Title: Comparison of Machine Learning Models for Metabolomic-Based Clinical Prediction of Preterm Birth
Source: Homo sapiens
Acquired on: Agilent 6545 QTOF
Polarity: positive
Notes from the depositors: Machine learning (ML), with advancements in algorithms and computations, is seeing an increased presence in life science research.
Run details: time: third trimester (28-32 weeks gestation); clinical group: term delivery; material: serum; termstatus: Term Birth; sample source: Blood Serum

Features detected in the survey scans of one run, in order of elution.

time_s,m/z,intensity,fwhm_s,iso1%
530,412.319,3.1e3,5,26
530,269.171,1.4e3,4,-
530,143.072,1.2e3,4,-
530,348.131,7.0e2,4,-
530,163.585,4.5e3,3,13
530,331.142,1.7e3,4,19
530,453.244,1.2e3,4,39
530,266.164,8.8e2,3,-
530,131.001,8.4e2,4,-
530,155.142,7.2e2,4,-
530,431.260,6.9e2,5,-
531,234.088,7.3e2,4,-
531,404.218,9.2e2,4,36
531,795.358,9.1e2,3,57
531,339.213,4.0e3,3,14
531,172.169,2.8e3,4,-
531,335.145,1.1e3,6,-
531,242.573,6.4e2,4,-
532,233.587,2.4e3,4,-
532,160.562,2.3e3,4,-
532,254.100,1.4e3,4,-
532,181.075,9.4e2,4,-
532,483.302,8.3e2,10,-
532,651.427,3.5e3,11,29
533,298.176,7.3e2,5,-
533,321.166,6.4e2,9,-
534,275.124,6.6e2,5,-
534,449.213,1.2e3,5,-
534,564.346,6.3e2,15,-
535,296.160,9.8e2,6,-
535,335.182,3.0e3,5,-
535,319.187,1.4e3,12,-
536,359.218,2.0e3,5,-
536,294.205,9.9e2,4,-
536,317.134,7.2e2,4,-
536,305.171,1.5e3,5,30
536,251.198,1.2e3,5,-
536,380.255,1.2e3,6,32
536,363.213,1.1e3,4,-
536,267.155,8.1e2,7,-
536,607.401,4.8e3,11,-
536,299.080,2.1e3,5,-
536,285.106,1.7e3,2,-
536,271.086,1.3e3,4,-
536,336.181,7.7e2,5,-
536,331.186,6.2e2,9,-
537,327.192,5.0e3,6,20
537,411.203,2.2e3,3,24
537,197.084,1.4e3,4,-
537,238.111,1.4e3,4,-
537,289.138,9.3e2,3,-
537,351.176,9.2e2,6,-
537,90.976,8.3e2,4,-
537,569.328,7.7e2,3,-
537,247.129,6.5e2,6,-
537,353.132,1.3e3,2,-
537,303.119,1.2e3,5,-
537,365.192,1.2e3,4,-
537,244.128,1.0e3,5,-
537,226.951,8.7e2,3,-
537,341.158,8.7e2,5,-
537,203.102,8.0e2,3,-
537,324.216,7.6e2,4,-
537,243.091,6.9e2,4,-
537,331.150,4.2e3,3,16
537,285.145,1.3e3,4,-
537,353.192,1.2e3,4,-
537,608.404,1.2e3,11,-
537,306.205,8.8e2,4,-
537,447.194,7.5e2,2,-
537,309.145,6.6e2,3,-
538,497.270,1.8e3,5,27
538,357.202,1.1e3,4,-
538,235.167,4.6e3,5,11
538,278.208,2.7e3,7,-
538,249.182,1.1e3,7,-
538,153.590,7.4e2,4,-
538,520.822,6.3e2,12,-
538,319.150,2.1e3,3,20
538,292.189,1.4e3,3,-
538,153.127,1.1e3,4,-
538,199.111,7.1e2,3,-
538,420.257,6.5e2,3,-
539,191.179,3.3e3,4,18
539,275.162,1.4e3,4,-
539,257.152,1.1e3,4,-
539,144.585,9.4e2,6,-
539,135.116,1.1e3,8,-
539,274.179,1.8e3,4,-
539,183.080,1.1e3,4,-
539,518.323,9.1e2,4,-
539,622.388,6.7e2,12,-
540,119.085,2.5e3,4,-
540,281.137,8.4e2,3,-
540,711.348,7.7e2,3,46
540,135.080,8.7e2,4,-
540,253.631,3.9e3,4,25
540,227.083,2.0e3,4,24
541,460.267,3.3e3,3,24
541,234.148,2.3e3,3,-
541,363.176,1.9e3,13,20
541,247.595,7.6e2,3,40
541,91.054,6.8e2,4,-
541,600.375,6.5e2,13,-
541,285.203,2.9e3,4,15
541,520.321,1.2e3,13,20
541,295.188,1.0e3,10,-
541,498.809,8.8e2,13,-
542,311.160,1.2e3,6,-
542,558.419,7.8e2,10,-
542,498.307,1.7e3,13,-
542,204.090,1.5e3,4,26
542,569.327,9.9e2,4,44
542,225.105,7.7e2,5,-
543,542.331,1.0e3,15,34
543,759.426,9.2e2,2,42
543,407.182,6.4e2,5,-
543,379.171,1.9e3,6,20
543,578.361,7.8e2,12,-
543,224.604,2.8e3,4,-
543,287.161,1.3e3,5,-
544,473.817,7.8e2,11,54
544,176.143,4.4e3,5,12
544,331.150,3.2e3,4,17
544,476.294,2.3e3,13,50
544,239.161,1.5e3,4,-
544,212.200,1.3e3,4,-
544,247.166,2.2e3,5,20
544,314.172,1.3e3,4,-
544,224.143,9.1e2,4,-
545,249.109,9.0e2,4,-
545,121.089,7.3e2,6,-
546,190.159,3.3e3,6,-
546,198.185,3.1e3,4,11
546,220.167,1.7e3,3,-
546,269.172,1.1e3,4,-
547,196.591,8.9e2,4,-
547,514.393,8.8e2,9,-
547,241.119,7.7e2,4,-
547,451.803,9.4e2,12,-
547,219.136,8.9e2,7,-
547,333.166,8.4e2,6,-
547,454.281,3.1e3,13,45
548,197.593,1.8e3,3,20
548,329.171,1.7e3,4,22
548,301.176,7.6e2,9,-
548,335.217,7.1e2,14,-
548,307.223,1.7e3,7,24
548,292.190,1.2e3,6,-
548,285.184,6.2e2,5,-
549,516.304,8.4e2,5,30
549,323.158,4.1e3,4,19
549,494.322,2.4e3,4,27
549,276.194,1.1e3,4,-
549,556.348,7.6e2,12,-
549,266.638,7.1e2,5,-
549,278.638,2.4e3,4,30
549,255.156,9.2e2,6,-
550,432.268,3.5e3,14,-
550,540.304,2.5e3,4,23
550,303.192,4.8e3,4,17
550,534.335,6.3e2,12,-
551,335.161,3.7e3,4,23
551,423.233,1.9e3,4,19
551,425.213,1.8e3,4,31
551,432.770,1.5e3,13,-
551,259.166,1.3e3,9,-
551,337.197,8.0e2,6,-
551,425.248,9.6e2,4,-
551,327.212,1.2e3,4,-
552,564.304,2.5e3,3,24
552,290.638,2.2e3,4,-
552,473.144,1.2e3,10,-
552,495.189,2.1e3,3,23
552,410.757,1.5e3,12,-
552,429.790,1.0e3,12,43
553,615.380,6.8e2,12,-
553,593.869,6.4e2,15,-
553,512.215,1.1e3,3,-
553,153.573,1.1e3,4,-
553,451.162,9.4e2,8,-
553,191.179,2.3e3,4,19
553,242.117,2.1e3,3,22
553,332.278,1.8e3,4,22
553,324.141,1.5e3,4,-
553,365.170,1.5e3,5,27
553,135.116,1.3e3,4,-
553,347.144,7.0e2,3,-
553,353.206,6.3e2,4,-
554,445.278,1.7e3,3,29
554,427.267,8.2e2,3,-
554,470.367,7.3e2,10,-
554,483.224,6.8e2,3,-
554,235.166,4.5e3,6,-
554,410.255,4.0e3,12,13
554,249.145,1.5e3,4,-
554,797.520,1.1e3,12,44
554,253.215,1.0e3,4,-
554,319.187,9.4e2,5,-
554,325.176,1.5e3,14,22
